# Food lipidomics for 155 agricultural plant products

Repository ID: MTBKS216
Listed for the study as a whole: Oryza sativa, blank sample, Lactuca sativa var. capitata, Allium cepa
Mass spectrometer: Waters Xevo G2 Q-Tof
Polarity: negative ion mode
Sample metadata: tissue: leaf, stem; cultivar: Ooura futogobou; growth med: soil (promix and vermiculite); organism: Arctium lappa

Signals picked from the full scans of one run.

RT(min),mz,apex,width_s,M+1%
1.94,199.8032,1.8e2,2,-
1.95,160.8462,2.1e2,2,-
1.95,182.8359,1.7e2,2,-
1.96,757.3894,5.7e2,3,-
1.96,767.4246,4.0e2,3,-
1.96,695.4561,4.8e2,2,-
1.96,671.4714,2.7e2,2,-
1.96,769.4450,2.0e2,3,-
1.96,100.9321,1.5e2,4,-
1.97,162.8394,4.5e2,3,-
1.97,210.9463,1.9e2,2,-
1.98,320.7183,3.0e2,4,-
1.99,693.4568,2.3e2,3,-
1.99,164.8381,2.0e2,2,-
2.00,195.8104,5.3e2,2,-
2.00,695.4713,3.8e2,2,-
2.00,187.8611,3.3e2,4,-
2.00,132.8685,1.5e2,4,-
2.01,784.4698,1.9e2,2,-
2.01,162.8353,4.9e2,2,-
2.01,219.8459,4.5e2,3,-
2.01,187.8701,3.4e2,3,-
2.01,485.2862,3.1e2,1,-
2.01,144.8810,2.9e2,2,-
2.02,199.8051,2.6e2,3,-
2.02,197.8075,4.2e2,5,-
2.02,255.8202,3.0e2,2,-
2.03,713.4173,5.0e2,3,-
2.03,731.4157,1.6e2,2,-
2.04,669.4254,2.3e2,4,-
2.04,696.4812,1.6e2,2,-
2.04,252.9956,1.5e2,2,-
2.05,160.8426,4.8e2,5,-
2.05,781.4442,3.5e2,1,-
2.05,694.4548,3.2e2,2,-
2.05,144.8786,3.2e2,3,-
2.05,713.4066,4.4e2,4,55
2.05,162.8416,2.3e2,1,-
2.05,106.0390,1.8e2,1,-
2.05,221.8372,4.8e2,1,-
2.05,671.4588,4.5e2,3,-
2.05,657.2051,3.4e2,2,-
2.06,905.4579,2.5e2,2,-
2.06,195.8077,4.1e2,2,-
2.06,869.4795,3.2e2,4,-
2.08,255.8215,5.9e2,2,-
2.08,656.2080,4.9e2,4,-
2.08,437.3258,3.7e2,3,-
2.08,870.4840,1.7e2,2,-
2.08,162.8372,3.0e2,3,-
2.09,869.4927,4.6e2,2,-
2.09,187.8622,2.8e2,3,-
2.09,917.5011,2.8e2,2,-
2.09,143.8655,1.6e2,2,-
2.10,867.5078,2.0e2,2,-
2.10,261.8940,1.6e2,4,-
2.10,322.7173,3.8e2,2,-
2.10,142.8846,1.6e2,2,-
2.10,671.4682,4.0e2,8,-
2.10,320.7128,2.7e2,3,-
2.11,769.4528,3.9e2,3,-
2.11,322.7092,2.3e2,2,-
2.11,694.4477,1.7e2,3,-
2.12,927.4858,2.8e2,2,-
2.13,869.5124,3.3e2,1,-
2.13,197.8044,6.1e2,4,-
2.13,869.4729,3.4e2,4,-
2.13,851.5305,3.4e2,2,-
2.13,137.0084,1.7e2,2,-
2.13,823.5150,1.6e2,2,-
2.14,805.5057,4.6e2,2,-
2.14,803.4945,4.4e2,2,-
2.14,221.8435,3.8e2,2,-
2.14,671.4689,3.5e2,3,-
2.14,206.9685,1.8e2,1,-
2.15,806.5236,1.7e2,3,-
2.15,1058.6868,3.0e2,2,-
2.15,127.0492,2.6e2,2,-
2.15,885.5067,2.4e2,2,-
2.15,868.5093,2.3e2,1,-
2.15,134.0362,1.8e2,4,-
2.15,884.5119,1.7e2,2,-
2.16,602.3448,2.1e2,4,-
2.17,656.3897,2.3e2,3,-
2.17,1175.7450,2.1e2,2,-
2.18,123.0546,2.3e2,4,-
2.19,769.4429,2.9e2,3,-
2.19,821.5028,1.7e2,2,-
2.19,132.8669,1.5e2,3,-
2.20,662.3350,4.3e2,3,-
2.20,160.8357,1.6e2,2,-
2.20,210.9505,2.2e2,3,-
2.21,100.9332,2.0e2,3,-
2.21,627.3684,3.1e2,3,-
2.21,142.8817,2.1e2,3,-
2.21,675.3757,1.7e2,4,-
2.22,693.4429,2.5e2,3,-
2.22,678.3649,3.1e2,4,-
2.22,865.4815,2.3e2,2,-
2.22,100.9308,1.9e2,2,-
2.23,257.8192,2.2e2,2,-
2.23,132.8620,2.7e2,2,-
2.23,399.2805,1.9e2,5,-
2.23,631.4077,1.5e2,1,-
2.23,739.4304,2.2e2,2,-
2.23,694.4629,1.9e2,2,-
2.24,752.4366,1.5e2,2,-
2.24,671.4740,4.5e2,2,-
2.24,160.8440,3.6e2,5,-
2.25,219.8439,6.0e2,2,-
2.25,600.3497,3.2e2,2,-
2.25,189.8580,1.8e2,2,-
2.26,109.0397,5.8e2,3,-
2.26,182.8373,1.8e2,2,-
2.26,109.0370,4.0e2,4,-
2.26,785.4688,3.2e2,3,-
2.26,515.1209,1.8e2,3,-
2.27,741.4418,3.0e2,2,-
2.27,612.3818,1.8e2,3,-
2.27,132.8651,1.6e2,5,-
2.28,221.8400,4.8e2,4,-
2.28,187.8581,3.8e2,3,-
2.28,160.8406,3.7e2,3,-
2.28,144.8846,3.3e2,2,-
2.28,694.4504,2.9e2,2,-
2.28,478.1328,3.2e2,2,-
2.28,100.9343,3.0e2,3,-
2.28,397.2405,3.7e2,3,-
2.29,119.0235,2.3e2,2,-
2.29,855.4684,1.5e2,2,-
2.30,124.0518,2.2e2,2,-
2.30,255.8209,1.9e2,2,-
2.30,662.3352,2.8e2,1,-
2.31,257.8205,3.2e2,2,-
2.31,393.3001,2.9e2,3,-
2.32,708.4493,3.6e2,1,-
2.32,142.8844,1.8e2,2,-
2.33,805.4009,5.8e2,4,70
2.33,844.5023,3.8e2,1,-
2.33,707.4398,5.0e2,4,-
2.33,611.3657,1.8e2,3,-
2.33,199.8031,3.3e2,5,-
2.33,261.8822,1.6e2,2,-
2.34,746.4350,4.5e2,3,-
2.34,791.4743,2.3e2,3,-
2.35,676.4224,3.9e2,3,-
2.35,187.8596,2.3e2,4,-
2.35,792.4445,2.1e2,5,-
2.36,257.8152,2.4e2,3,-
2.37,199.8063,6.3e2,2,-
2.37,746.4271,4.0e2,2,-
2.37,100.9353,1.9e2,4,-
2.37,773.4584,1.8e2,3,-
2.37,106.0377,1.8e2,4,-
2.37,162.8344,2.7e2,3,-
2.37,320.7128,1.7e2,3,-
2.37,160.8411,3.9e2,7,-
2.37,610.3788,2.7e2,2,-
2.37,144.8812,2.6e2,9,-
2.37,141.8682,2.1e2,2,-
2.38,441.3564,5.9e2,3,-
2.38,697.4712,2.3e2,2,-
2.38,127.0495,2.1e2,4,-
2.39,221.8433,5.1e2,4,-
2.39,801.4821,2.3e2,2,-
2.39,322.7156,2.2e2,4,-
2.39,109.0405,5.7e2,7,-
2.39,696.4719,2.8e2,8,-
2.40,755.4033,6.2e2,1,-
2.40,783.4705,5.2e2,2,-
2.40,1013.5883,4.1e2,1,-
2.40,756.4347,3.8e2,3,-
2.40,767.4495,3.2e2,2,-
2.40,775.4591,2.3e2,1,-
2.41,278.2179,3.5e2,2,-
2.41,189.8553,1.8e2,2,-
2.41,142.8858,1.6e2,2,-
2.41,789.4584,3.9e2,3,-
2.41,693.4518,3.3e2,2,-
2.41,662.4062,3.0e2,4,-
2.42,774.4713,2.4e2,2,-
2.42,162.8389,4.3e2,5,-
2.42,853.4884,4.2e2,3,-
2.42,707.4364,2.0e2,2,-
2.43,635.3891,6.4e2,2,-
2.43,100.9325,4.4e2,2,-
2.43,800.4885,3.6e2,3,-
2.43,257.8199,2.8e2,2,-
2.43,782.4628,6.2e2,3,-
2.43,869.4832,5.0e2,5,46
2.43,261.8903,2.4e2,3,-
2.43,853.4719,6.0e2,3,75
2.43,695.4660,4.6e2,6,-
2.43,610.3684,2.2e2,1,-
2.43,148.0484,1.9e2,2,-
2.44,647.4308,4.1e2,2,-
2.44,124.0546,1.9e2,3,-
2.45,320.7208,1.7e2,4,-
2.45,669.4554,1.7e2,4,-
2.45,663.4342,1.5e2,1,-
